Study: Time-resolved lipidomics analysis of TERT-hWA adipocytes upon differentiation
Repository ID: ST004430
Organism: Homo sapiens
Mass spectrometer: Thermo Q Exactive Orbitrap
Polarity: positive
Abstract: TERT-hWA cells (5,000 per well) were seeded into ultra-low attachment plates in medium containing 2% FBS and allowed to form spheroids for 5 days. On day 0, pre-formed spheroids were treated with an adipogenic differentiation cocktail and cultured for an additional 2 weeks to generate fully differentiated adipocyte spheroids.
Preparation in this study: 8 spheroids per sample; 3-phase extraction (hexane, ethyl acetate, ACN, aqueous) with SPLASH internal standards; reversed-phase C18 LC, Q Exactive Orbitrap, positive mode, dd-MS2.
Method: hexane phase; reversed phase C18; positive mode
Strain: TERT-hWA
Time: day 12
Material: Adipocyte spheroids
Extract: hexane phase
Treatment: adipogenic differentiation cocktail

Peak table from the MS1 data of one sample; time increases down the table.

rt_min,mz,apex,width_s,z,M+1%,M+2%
15.50,305.2528,5.4e4,21,-,-,-
15.50,876.7708,5.0e4,13,-,-,-
15.50,495.8346,4.7e4,37,-,-,-
15.55,425.2152,7.5e4,370,-,-,-
15.55,604.7909,4.6e4,32,-,-,-
15.55,276.1193,4.6e4,19,-,-,-
15.55,285.2426,4.5e4,32,-,-,-
15.59,717.5439,2.7e5,16,1,45,-
15.59,724.6456,2.6e5,35,1,54,-
15.59,755.5604,2.1e5,16,1,57,-
15.59,489.3948,7.0e4,11,-,-,-
15.59,538.8004,5.2e4,19,-,-,-
15.64,774.5745,2.9e5,13,1,46,-
15.64,779.5300,2.1e5,13,1,51,-
15.64,748.6460,1.3e5,24,1,54,-
15.64,753.6009,9.0e4,19,-,-,-
15.64,917.7207,8.7e4,59,1,57,-
15.68,798.6257,3.4e5,13,1,50,-
15.68,803.5795,1.8e5,11,1,60,-
15.68,670.5981,1.5e5,37,1,39,-
15.68,826.6570,1.2e5,11,-,-,-
15.68,830.6370,1.0e5,16,-,-,-
15.68,335.1748,4.7e4,24,-,-,-
15.68,269.1748,4.7e4,27,-,-,-
15.68,349.0604,4.6e4,29,-,-,-
15.68,915.7851,4.4e4,16,-,-,-
15.68,391.1074,4.4e4,27,-,-,-
15.73,733.6139,2.5e5,13,-,-,-
15.73,847.7401,1.2e5,29,1,78,-
15.73,675.5546,7.5e4,19,-,-,-
15.73,497.4250,4.8e4,161,-,-,-
15.77,468.8156,6.1e4,166,-,-,-
15.81,778.5776,2.1e5,16,1,60,-
15.81,799.5072,1.5e5,13,-,-,-
15.81,783.5341,1.2e5,13,-,-,-
15.81,743.5595,5.9e4,11,-,-,-
15.81,563.8222,4.5e4,24,-,-,-
15.86,342.8690,1.7e5,744,-,-,-
15.86,829.7288,9.8e4,27,-,-,-
15.86,408.9175,5.6e4,67,-,-,-
15.86,429.3195,4.7e4,13,-,-,-
15.86,313.1620,4.6e4,27,-,-,-
15.90,810.7189,2.2e5,29,1,55,-
15.90,815.6734,2.1e5,29,1,52,-
15.90,549.4883,2.0e5,43,1,43,-
15.90,821.7229,1.9e5,16,1,59,-
15.90,547.4729,1.1e5,16,-,-,-
15.95,893.7215,3.5e5,67,1,65,-
15.95,817.6893,3.1e5,13,1,58,-
15.95,812.7339,2.8e5,16,1,57,-
15.95,786.6617,7.0e4,56,-,-,-
15.95,284.9935,6.1e4,46,-,-,-
15.99,888.7655,3.7e5,94,1,66,-
15.99,332.2063,4.8e4,46,-,-,-
16.08,883.6785,2.7e5,67,-,-,-
16.08,857.6633,2.3e5,21,1,54,-
16.08,838.6932,1.5e5,16,-,-,-
16.08,843.6478,1.1e5,13,-,-,-
16.08,431.9178,7.8e4,434,-,-,-
16.08,892.7096,7.5e4,75,-,-,-
16.08,887.7542,6.8e4,24,-,-,-
16.08,427.8470,5.7e4,177,-,-,-
16.13,812.6764,9.7e4,13,-,-,-
16.13,710.5784,8.7e4,16,-,-,-
16.13,876.7698,7.5e4,69,-,-,-
16.13,709.8257,6.3e4,429,-,-,-
16.13,409.3724,6.3e4,394,-,-,-
16.13,272.2587,5.3e4,107,-,-,-
16.17,794.7232,2.2e5,21,1,55,-
16.17,780.7076,1.4e5,19,-,-,-
16.17,437.3626,8.2e4,19,-,-,-
16.17,1105.8628,8.0e4,16,1,98,-
16.17,753.6802,6.3e4,16,-,-,-
16.21,529.4622,3.0e5,19,1,35,-
16.21,664.5881,1.4e5,16,-,-,-
16.21,692.6195,7.4e4,13,-,-,-
16.26,809.6081,1.6e5,32,1,51,-
16.26,669.5438,1.2e5,16,-,-,-
16.26,332.2797,9.4e4,691,-,-,-
16.26,817.7144,7.8e4,13,-,-,-
16.26,393.2882,7.0e4,104,-,-,-
16.26,906.8215,5.5e4,69,-,-,-
16.26,762.8180,5.2e4,24,-,-,-
16.30,878.7808,1.4e5,40,1,57,-
16.30,914.7809,7.9e4,118,-,-,-
16.30,883.7347,7.5e4,48,-,-,-
16.30,252.9974,6.4e4,169,-,-,-
16.30,536.8033,5.4e4,99,-,-,-
16.30,495.8345,5.2e4,40,-,-,-
16.30,834.2402,4.8e4,40,-,-,-
16.35,647.5589,1.7e5,16,1,36,-
16.35,820.7393,1.4e5,16,-,-,-
16.35,642.6039,1.1e5,16,-,-,-
16.35,293.1735,4.2e4,32,-,-,-
16.39,814.6928,3.7e5,51,-,-,-
16.39,819.6486,2.6e5,48,-,-,-
16.39,852.7659,9.1e4,48,-,-,-
16.39,288.1807,5.3e4,24,-,-,-
16.44,835.6226,9.7e4,40,-,-,-
16.48,705.5441,4.1e5,13,1,46,-
